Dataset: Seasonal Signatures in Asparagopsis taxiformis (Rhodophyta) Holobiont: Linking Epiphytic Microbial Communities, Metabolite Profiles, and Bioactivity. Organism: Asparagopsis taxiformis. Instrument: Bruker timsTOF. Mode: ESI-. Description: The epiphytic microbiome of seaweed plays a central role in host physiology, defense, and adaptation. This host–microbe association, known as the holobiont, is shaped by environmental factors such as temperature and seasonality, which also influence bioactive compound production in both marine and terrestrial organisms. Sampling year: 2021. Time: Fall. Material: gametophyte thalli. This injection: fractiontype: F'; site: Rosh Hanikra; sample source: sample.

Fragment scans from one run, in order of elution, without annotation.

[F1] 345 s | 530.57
(114.98 14)
(126.90 7)
(224.88 11)
(248.76 14)
(250.75 100)
(252.75 49)
(268.87 14)
(270.87 4)
(350.79 4)
(370.73 4)
(370.74 5)
(372.73 5)
(417.83 5)
(419.83 9)

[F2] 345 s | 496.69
(113.99 54)
(114.98 80)
(126.90 100)
(279.92 35)
(322.88 23)

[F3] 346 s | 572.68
(113.99 61)
(114.99 79)
(126.90 35)
(234.91 51)
(261.90 33)
(262.90 83)
(264.90 35)
(268.83 59)
(270.82 41)
(311.82 57)
(312.82 100)
(313.82 33)
(314.81 64)
(392.74 29)

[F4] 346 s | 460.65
(126.91 100)

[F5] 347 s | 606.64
(114.98 61)
(126.90 58)
(186.97 53)
(234.91 63)
(235.91 29)
(236.90 66)
(278.90 34)
(280.89 25)
(357.81 48)
(358.82 30)
(359.81 100)
(361.81 24)
(479.73 64)
(481.73 32)

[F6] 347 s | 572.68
(113.99 21)
(114.98 100)
(126.91 14)
(234.91 22)
(261.90 18)
(262.90 31)
(264.90 24)
(268.83 24)
(270.82 29)
(311.82 29)
(312.82 79)
(313.82 17)
(314.81 36)
(392.74 15)

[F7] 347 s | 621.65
(113.99 8)
(114.98 13)
(126.91 100)
(199.98 3)
(277.90 4)
(278.90 7)
(278.91 3)
(279.90 3)
(290.82 42)
(292.81 7)
(405.81 34)
(406.81 72)
(407.81 11)
(408.81 5)

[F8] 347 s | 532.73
(114.98 61)
(126.91 21)
(224.88 14)
(226.88 20)
(238.64 17)
(250.75 39)
(252.75 100)
(254.75 45)
(268.87 25)
(270.83 24)
(270.87 44)
(314.81 17)
(352.79 12)
(372.74 29)

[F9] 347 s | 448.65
(126.90 100)
(158.85 6)
(160.84 5)
(172.84 4)

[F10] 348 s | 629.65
(113.99 3)
(114.98 25)
(126.91 93)
(199.98 6)
(200.99 3)
(208.91 3)
(280.89 13)
(281.90 4)
(292.81 50)
(293.82 4)
(407.81 13)
(408.81 100)
(409.81 6)
(410.81 5)

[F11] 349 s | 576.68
(113.99 16)
(114.98 77)
(234.90 13)
(236.90 20)
(262.90 27)
(264.90 27)
(270.82 33)
(272.82 17)
(312.82 21)
(313.82 19)
(314.81 100)
(315.82 14)
(316.81 31)
(396.74 14)

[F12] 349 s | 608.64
(114.98 52)
(126.91 53)
(186.97 66)
(234.91 33)
(236.90 62)
(278.90 24)
(279.90 20)
(280.90 27)
(359.81 100)
(360.82 24)
(361.81 49)
(479.73 19)
(480.74 23)
(481.73 57)

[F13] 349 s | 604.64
(114.98 37)
(126.90 61)
(185.97 21)
(186.97 52)
(233.91 27)
(234.91 71)
(278.90 36)
(356.82 31)
(357.81 100)
(358.81 22)
(359.81 55)
(477.73 22)
(478.74 19)
(479.73 43)

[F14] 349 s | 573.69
(113.99 29)
(114.98 98)
(190.92 16)
(234.91 26)
(262.90 55)
(264.90 16)
(268.83 56)
(269.83 20)
(270.82 42)
(311.82 24)
(312.82 100)
(313.82 46)
(314.81 72)
(394.74 20)

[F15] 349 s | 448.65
(113.64 1)
(126.91 100)
(158.84 2)
(160.84 4)
(288.75 1)

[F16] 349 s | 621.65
(113.99 7)
(114.98 13)
(126.91 100)
(198.98 3)
(199.98 6)
(277.90 5)
(278.90 7)
(279.90 4)
(290.82 45)
(292.81 10)
(405.81 36)
(406.81 75)
(407.81 13)
(408.81 6)

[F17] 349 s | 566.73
(186.97 100)

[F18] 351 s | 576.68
(113.99 20)
(114.98 99)
(234.91 18)
(236.90 15)
(262.90 30)
(264.90 33)
(268.83 16)
(270.82 47)
(312.82 32)
(313.82 22)
(314.81 100)
(316.81 36)
(394.74 14)
(396.74 18)

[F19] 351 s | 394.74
(228.90 100)

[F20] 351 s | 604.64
(113.99 37)
(114.98 45)
(126.91 90)
(186.97 47)
(234.91 94)
(236.90 28)
(278.90 59)
(356.82 26)
(357.81 100)
(358.81 35)
(359.81 71)
(477.74 32)
(478.74 25)
(479.74 65)

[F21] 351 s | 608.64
(113.99 24)
(114.98 67)
(126.91 85)
(186.97 68)
(234.91 60)
(236.90 100)
(278.90 48)
(280.89 55)
(358.82 31)
(359.81 97)
(360.81 37)
(361.81 56)
(480.73 25)
(481.73 64)

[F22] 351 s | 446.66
(126.91 100)
(158.84 2)

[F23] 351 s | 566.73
(126.90 100)

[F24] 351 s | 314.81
(242.85 74)
(248.29 100)

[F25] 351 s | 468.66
(126.91 100)

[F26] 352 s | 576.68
(113.99 18)
(114.98 99)
(234.91 17)
(236.90 18)
(262.90 27)
(264.90 33)
(270.82 45)
(272.82 18)
(312.82 31)
(313.82 22)
(314.81 100)
(315.82 19)
(316.81 39)
(396.74 16)

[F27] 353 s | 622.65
(113.99 6)
(114.98 17)
(126.91 100)
(199.98 4)
(206.91 3)
(242.90 3)
(278.90 7)
(279.90 3)
(290.82 42)
(292.81 11)
(405.81 22)
(406.81 82)
(407.81 11)
(408.81 22)

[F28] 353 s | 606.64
(114.98 36)
(126.91 55)
(186.97 43)
(233.91 14)
(234.91 39)
(236.90 45)
(278.90 41)
(280.89 19)
(357.81 42)
(358.82 27)
(359.81 100)
(361.81 18)
(479.73 44)
(481.73 33)

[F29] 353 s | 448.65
(126.91 100)
(158.85 3)
(160.84 2)
(170.84 1)

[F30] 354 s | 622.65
(113.99 6)
(114.98 16)
(126.91 100)
(199.98 4)
(206.91 2)
(277.90 4)
(278.90 7)
(290.82 38)
(292.82 13)
(334.82 2)
(405.81 23)
(406.81 71)
(407.81 11)
(408.81 21)

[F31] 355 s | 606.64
(114.98 40)
(126.91 74)
(185.97 17)
(186.97 65)
(234.91 52)
(236.90 53)
(278.90 51)
(280.89 49)
(357.81 41)
(358.82 26)
(359.81 100)
(361.81 32)
(479.73 56)
(481.73 29)

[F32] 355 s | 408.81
(165.99 100)

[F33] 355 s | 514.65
(126.91 100)

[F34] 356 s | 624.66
(113.99 5)
(114.98 19)
(126.90 100)
(199.98 5)
(200.98 2)
(278.90 6)
(279.90 3)
(280.89 5)
(290.82 32)
(292.81 24)
(405.81 13)
(406.81 60)
(407.81 21)
(408.81 50)

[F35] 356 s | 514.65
(126.91 100)

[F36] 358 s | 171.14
(171.14 100)

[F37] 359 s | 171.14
(171.14 100)

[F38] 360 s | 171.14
(151.11 100)

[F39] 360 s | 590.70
(113.99 25)
(114.99 100)
(126.90 99)
(234.91 32)
(236.90 54)
(269.83 24)
(312.82 58)
(313.82 31)
(314.82 95)
(394.74 28)
(396.74 54)
(545.08 25)

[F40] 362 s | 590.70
(113.99 53)
(114.98 63)
(126.90 65)
(194.91 19)
(234.91 27)
(262.90 32)
(270.82 69)
(272.82 31)
(312.82 24)
(314.81 100)
(316.81 57)
(394.74 33)
(396.74 34)
(590.65 24)

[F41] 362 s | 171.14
(144.89 26)
(171.14 100)

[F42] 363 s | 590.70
(114.98 99)
(126.91 23)
(218.83 20)
(234.91 21)
(236.91 44)
(262.90 34)
(269.83 22)
(270.83 36)
(272.82 19)
(312.81 35)
(313.82 32)
(314.81 100)
(315.82 26)
(316.81 36)

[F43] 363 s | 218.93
(126.91 100)
(218.93 15)
(219.14 17)

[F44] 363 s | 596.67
(126.91 100)
(270.82 21)

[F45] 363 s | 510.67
(126.91 100)
(301.10 32)
(430.74 79)

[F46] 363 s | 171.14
(171.14 100)

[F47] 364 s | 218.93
(126.91 100)
(218.93 16)

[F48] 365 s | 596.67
(114.98 36)
(126.90 100)
(264.90 67)
(316.81 44)
(596.79 42)

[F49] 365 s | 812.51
(125.14 4)
(126.91 100)
(165.86 4)
(290.82 67)
(292.81 66)
(592.68 15)
(593.68 14)
(594.67 59)
(595.67 23)
(596.67 50)
(597.68 4)
(598.67 7)

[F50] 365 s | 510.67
(126.91 100)
(311.06 51)
(428.74 72)
(430.74 68)

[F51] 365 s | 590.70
(113.99 21)
(114.98 86)
(126.90 31)
(236.90 31)
(262.90 46)
(263.90 24)
(264.90 47)
(270.82 36)
(312.82 40)
(313.82 25)
(314.81 100)
(316.81 36)
(394.74 19)
(396.74 27)

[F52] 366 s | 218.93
(126.90 100)
(218.93 11)

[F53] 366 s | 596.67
(114.98 38)
(126.90 100)
(264.90 29)
(266.83 25)
(311.89 23)
(316.82 32)

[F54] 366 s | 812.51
(126.91 100)
(143.96 2)
(182.82 3)
(276.80 3)
(290.82 49)
(292.81 28)
(467.77 2)
(592.68 10)
(593.68 14)
(594.67 62)
(595.68 12)
(596.67 37)
(597.68 3)
(598.66 4)

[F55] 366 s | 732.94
(126.90 100)
(253.98 3)

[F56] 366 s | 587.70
(113.99 51)
(114.98 96)
(126.91 33)
(214.83 24)
(234.90 45)
(235.91 23)
(262.90 47)
(264.90 36)
(268.83 50)
(270.82 17)
(311.82 25)
(312.82 100)
(313.82 55)
(314.82 55)

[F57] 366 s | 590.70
(113.99 23)
(114.98 100)
(234.91 25)
(236.90 26)
(262.90 49)
(264.90 41)
(268.83 32)
(270.83 24)
(272.82 26)
(312.82 45)
(313.82 37)
(314.82 91)
(316.81 36)
(394.74 30)

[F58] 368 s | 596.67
(114.98 31)
(126.90 100)
(264.90 31)
(272.82 42)

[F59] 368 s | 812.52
(126.91 100)
(276.79 3)
(276.80 3)
(290.82 60)
(291.82 3)
(292.82 24)
(471.00 3)
(592.68 11)
(593.67 13)
(594.68 58)
(595.68 19)
(596.67 34)
(597.68 4)
(598.67 5)

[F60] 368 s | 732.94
(126.90 100)
(187.94 3)
(394.83 2)
